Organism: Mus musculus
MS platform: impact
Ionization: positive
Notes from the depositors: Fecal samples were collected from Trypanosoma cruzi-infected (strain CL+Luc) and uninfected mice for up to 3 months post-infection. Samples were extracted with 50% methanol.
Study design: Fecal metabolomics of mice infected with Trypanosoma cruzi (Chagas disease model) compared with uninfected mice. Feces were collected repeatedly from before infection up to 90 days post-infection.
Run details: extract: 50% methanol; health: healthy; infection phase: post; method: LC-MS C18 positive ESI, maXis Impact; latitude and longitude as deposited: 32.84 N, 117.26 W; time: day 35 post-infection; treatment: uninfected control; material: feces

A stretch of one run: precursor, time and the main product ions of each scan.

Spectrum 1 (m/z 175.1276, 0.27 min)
{"peakList": [[159.0801,0.06],[130.1010,0.15],[116.0740,0.14],[116.0220,0.04],[113.0758,0.12],[84.9649,0.05],[84.0851,0.06],[84.0496,0.05],[71.0739,0.06],[70.0702,1.00]]}

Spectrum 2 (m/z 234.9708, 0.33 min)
{"peakList": [[218.9867,0.46],[192.9891,0.27],[190.9933,0.49],[184.0149,0.29],[164.9931,0.18],[163.9965,0.25],[162.9984,0.71],[158.9310,0.35],[144.9864,0.26],[131.0235,0.21],[126.9762,0.19],[116.9917,0.39],[98.9796,1.00],[84.9646,0.51]]}

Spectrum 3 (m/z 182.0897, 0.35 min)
{"peakList": [[174.9897,0.09],[171.0292,0.06],[156.9795,0.07],[147.0486,0.13],[137.0830,0.06],[136.0801,0.66],[123.0483,0.62],[119.0529,0.67],[118.0690,0.08],[109.0689,0.06],[107.0535,0.20],[105.0483,0.12],[95.0534,0.46],[91.0590,1.00]]}

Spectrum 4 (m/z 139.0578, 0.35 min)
{"peakList": [[137.0499,0.28],[136.9360,0.07],[122.0458,0.07],[121.0432,0.56],[120.0420,0.06],[119.0404,0.18],[118.9250,0.05],[110.0394,0.19],[96.0730,0.07],[95.0650,0.19],[94.0565,0.08],[93.0485,1.00],[82.0459,0.09],[81.0500,0.08]]}

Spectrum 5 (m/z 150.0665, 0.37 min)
{"peakList": [[146.0341,0.16],[135.0348,0.15],[128.0229,0.48],[123.0186,0.34],[118.0367,0.21],[110.0120,0.23],[105.0071,0.98],[100.0283,0.27],[96.9916,0.20],[86.9973,1.00],[84.0497,0.50],[82.0179,0.23],[68.9872,0.31],[61.0178,0.30]]}

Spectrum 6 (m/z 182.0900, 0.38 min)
{"peakList": [[174.9865,0.06],[156.9778,0.06],[147.0485,0.07],[136.0797,0.64],[123.0480,0.45],[119.0532,0.47],[118.0687,0.09],[109.0698,0.04],[107.0536,0.15],[105.0491,0.13],[95.0540,0.39],[92.0622,0.04],[91.0588,1.00],[77.0433,0.03]]}

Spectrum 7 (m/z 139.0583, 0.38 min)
{"peakList": [[137.0496,0.35],[121.0435,0.34],[120.0469,0.04],[119.0402,0.28],[119.0231,0.06],[111.0422,0.04],[110.0390,0.24],[96.0726,0.07],[95.0649,0.12],[94.0451,0.05],[93.0487,1.00],[92.0314,0.04],[82.0445,0.07],[66.0399,0.04]]}

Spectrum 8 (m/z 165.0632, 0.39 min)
{"peakList": [[149.0504,0.13],[138.9955,0.07],[137.0345,0.07],[124.0558,0.08],[123.0519,0.08],[119.0517,0.08],[119.0254,0.08],[105.0485,0.23],[102.9747,0.21],[101.0130,0.08],[95.0530,0.26],[91.0574,0.13],[84.9644,1.00],[77.0436,0.06]]}

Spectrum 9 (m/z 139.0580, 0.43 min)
{"peakList": [[137.0495,0.42],[122.0453,0.05],[121.0444,0.55],[120.0389,0.04],[119.0395,0.24],[111.0457,0.04],[110.0383,0.20],[97.0444,0.03],[95.0649,0.10],[94.0445,0.07],[93.0496,1.00],[92.0276,0.03],[82.0449,0.05],[66.0401,0.06]]}

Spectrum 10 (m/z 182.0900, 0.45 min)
{"peakList": [[147.0484,0.06],[137.0830,0.05],[136.0793,0.67],[123.0479,0.47],[120.0568,0.04],[119.0531,0.56],[118.0693,0.05],[109.0691,0.04],[107.0534,0.15],[105.0487,0.13],[95.0535,0.45],[92.0622,0.06],[91.0588,1.00],[77.0431,0.04]]}

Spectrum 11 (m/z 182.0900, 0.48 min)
{"peakList": [[147.0475,0.06],[136.0795,0.58],[123.0479,0.41],[120.0567,0.03],[119.0528,0.52],[118.0695,0.06],[109.0683,0.05],[107.0531,0.20],[105.0494,0.12],[103.0578,0.04],[95.0535,0.39],[92.0623,0.06],[91.0587,1.00],[77.0443,0.04]]}

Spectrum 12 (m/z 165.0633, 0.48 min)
{"peakList": [[149.0499,0.24],[124.0522,0.17],[123.0497,0.22],[120.0600,0.14],[119.0530,0.25],[110.0391,0.10],[105.0485,0.26],[103.0589,0.07],[102.9746,0.15],[96.0593,0.07],[95.0534,1.00],[91.0587,0.22],[84.9653,0.29],[77.0440,0.17]]}

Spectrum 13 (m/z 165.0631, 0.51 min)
{"peakList": [[153.0446,0.08],[149.0507,0.14],[135.0325,0.12],[123.0478,0.38],[120.0583,0.08],[119.0533,0.30],[105.0496,0.45],[103.0569,0.08],[102.9745,0.12],[95.0531,1.00],[94.0435,0.09],[91.0594,0.36],[84.9642,0.38],[77.0438,0.18]]}

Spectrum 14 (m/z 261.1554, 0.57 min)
{"peakList": [[254.0592,0.14],[246.0888,0.07],[236.0452,0.09],[213.1252,0.09],[195.1170,0.12],[161.0317,0.08],[147.0825,0.07],[147.0171,0.11],[132.1063,0.82],[130.0884,0.09],[130.0547,0.13],[86.1015,1.00],[84.0857,0.40],[84.0492,0.09]]}

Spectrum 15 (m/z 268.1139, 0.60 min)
{"peakList": [[266.1867,0.04],[221.1673,0.10],[152.0615,0.15],[150.0591,0.03],[149.0162,0.03],[138.1109,0.03],[138.0540,0.03],[137.1130,0.11],[137.0701,0.08],[137.0504,0.18],[136.0654,1.00],[122.0734,0.05],[86.1015,0.03],[84.0843,0.07]]}

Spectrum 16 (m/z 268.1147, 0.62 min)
{"peakList": [[266.1892,0.03],[222.1715,0.03],[221.1702,0.06],[220.9870,0.03],[198.9830,0.03],[152.0609,0.16],[150.0590,0.04],[138.0558,0.03],[137.1111,0.08],[137.0494,0.20],[136.0658,1.00],[130.0906,0.03],[110.0758,0.03],[84.0883,0.03]]}

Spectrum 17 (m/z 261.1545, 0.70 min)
{"peakList": [[254.0592,0.05],[246.0941,0.17],[175.0492,0.05],[166.0743,0.12],[148.0637,0.10],[131.0635,0.05],[130.0892,0.11],[130.0509,0.09],[120.0863,0.07],[110.0763,0.11],[101.0116,0.05],[86.1009,1.00],[84.0851,0.36],[84.0479,0.15]]}

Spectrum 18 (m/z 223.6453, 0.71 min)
{"peakList": [[164.0396,0.11],[163.0600,0.07],[162.0591,1.00],[144.0488,0.13],[136.9378,0.04],[134.0646,0.27],[130.0900,0.08],[129.1040,0.05],[118.9242,0.05],[116.0529,0.11],[86.0997,0.04],[85.0349,0.04],[84.0850,0.13],[74.0651,0.04]]}

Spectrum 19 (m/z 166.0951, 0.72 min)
{"peakList": [[133.0544,0.02],[121.0878,0.07],[120.0847,1.00],[118.0678,0.02],[107.0537,0.04],[105.0493,0.11],[104.0621,0.07],[103.0585,0.77],[95.0531,0.05],[93.0745,0.07],[91.0593,0.06],[84.9644,0.05],[79.0589,0.06],[77.0432,0.05]]}

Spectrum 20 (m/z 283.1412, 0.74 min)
{"peakList": [[182.0856,0.06],[177.0568,0.06],[165.0591,0.08],[162.0575,0.04],[153.0647,0.10],[153.0438,0.11],[152.0606,1.00],[145.0296,0.04],[136.0791,0.16],[135.0324,0.12],[123.0942,0.06],[120.0846,0.22],[84.0862,0.10],[84.0492,0.05]]}

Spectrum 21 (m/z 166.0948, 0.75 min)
{"peakList": [[121.0877,0.08],[120.0848,1.00],[119.0767,0.02],[118.0694,0.02],[107.0529,0.02],[105.0490,0.12],[104.0614,0.05],[103.0584,0.77],[102.0511,0.01],[95.0538,0.05],[93.0744,0.07],[91.0587,0.08],[79.0595,0.05],[77.0434,0.04]]}

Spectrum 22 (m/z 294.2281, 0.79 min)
{"peakList": [[277.1941,0.16],[264.0317,0.08],[250.0213,0.15],[240.0389,0.09],[238.0576,0.12],[222.0275,0.17],[207.1244,0.12],[206.1202,1.00],[194.0305,0.08],[162.0582,0.09],[149.0619,0.10],[136.0808,0.10],[120.0860,0.13],[107.0532,0.38]]}

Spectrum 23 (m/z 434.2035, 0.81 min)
{"peakList": [[417.1690,0.18],[416.1807,0.20],[392.1790,0.38],[374.1680,0.20],[323.1600,0.32],[306.1353,0.21],[272.1443,0.29],[257.1992,0.19],[235.0601,0.15],[201.0725,0.64],[169.1001,1.00],[159.0620,0.18],[151.0901,0.16],[127.0899,0.24]]}

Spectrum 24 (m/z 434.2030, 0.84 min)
{"peakList": [[417.1681,0.19],[416.1781,0.30],[392.1816,0.48],[374.1692,0.17],[323.1574,0.40],[306.1334,0.29],[289.1699,0.20],[272.1466,0.21],[201.0730,0.69],[183.1161,0.17],[170.1048,0.19],[169.1000,1.00],[127.0909,0.43],[120.0859,0.21]]}

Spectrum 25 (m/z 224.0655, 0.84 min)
{"peakList": [[178.0767,0.07],[164.0369,0.10],[163.0619,0.09],[162.0587,1.00],[153.0459,0.02],[144.0483,0.19],[134.0641,0.31],[132.0846,0.03],[120.0849,0.03],[117.0393,0.02],[116.0539,0.15],[107.0536,0.04],[106.0682,0.05],[84.0853,0.03]]}

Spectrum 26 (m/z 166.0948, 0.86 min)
{"peakList": [[121.0880,0.08],[120.0848,1.00],[119.0761,0.02],[118.0690,0.02],[107.0530,0.02],[105.0490,0.13],[104.0618,0.06],[103.0585,0.79],[102.0507,0.01],[95.0534,0.05],[93.0744,0.07],[91.0586,0.08],[79.0593,0.05],[77.0435,0.05]]}

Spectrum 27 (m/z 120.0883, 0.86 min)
{"peakList": [[120.0847,0.19],[118.0691,0.05],[117.0622,0.03],[106.0499,0.10],[105.0490,0.70],[104.0624,0.05],[103.0588,1.00],[102.0507,0.07],[95.0540,0.31],[91.0597,0.36],[78.0468,0.03],[77.0440,0.36]]}

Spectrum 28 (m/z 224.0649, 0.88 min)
{"peakList": [[178.0757,0.08],[164.0383,0.09],[163.0625,0.09],[162.0589,1.00],[144.0491,0.17],[136.0427,0.03],[134.0633,0.29],[132.0828,0.06],[120.0855,0.10],[117.0597,0.05],[116.0545,0.11],[107.0558,0.05],[106.0702,0.04],[84.0841,0.04]]}

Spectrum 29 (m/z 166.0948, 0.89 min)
{"peakList": [[121.0881,0.07],[120.0848,1.00],[119.0767,0.02],[118.0688,0.02],[107.0534,0.02],[105.0489,0.12],[104.0618,0.05],[103.0585,0.77],[102.0503,0.02],[95.0536,0.05],[93.0741,0.07],[91.0589,0.08],[79.0592,0.05],[77.0437,0.05]]}

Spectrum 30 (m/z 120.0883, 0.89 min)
{"peakList": [[120.0853,0.21],[118.0693,0.07],[106.0500,0.04],[105.0491,0.66],[104.0610,0.11],[103.0587,1.00],[102.0520,0.04],[95.0540,0.27],[93.0733,0.03],[92.0620,0.03],[91.0586,0.40],[78.0470,0.03],[77.0435,0.35],[65.0452,0.03]]}
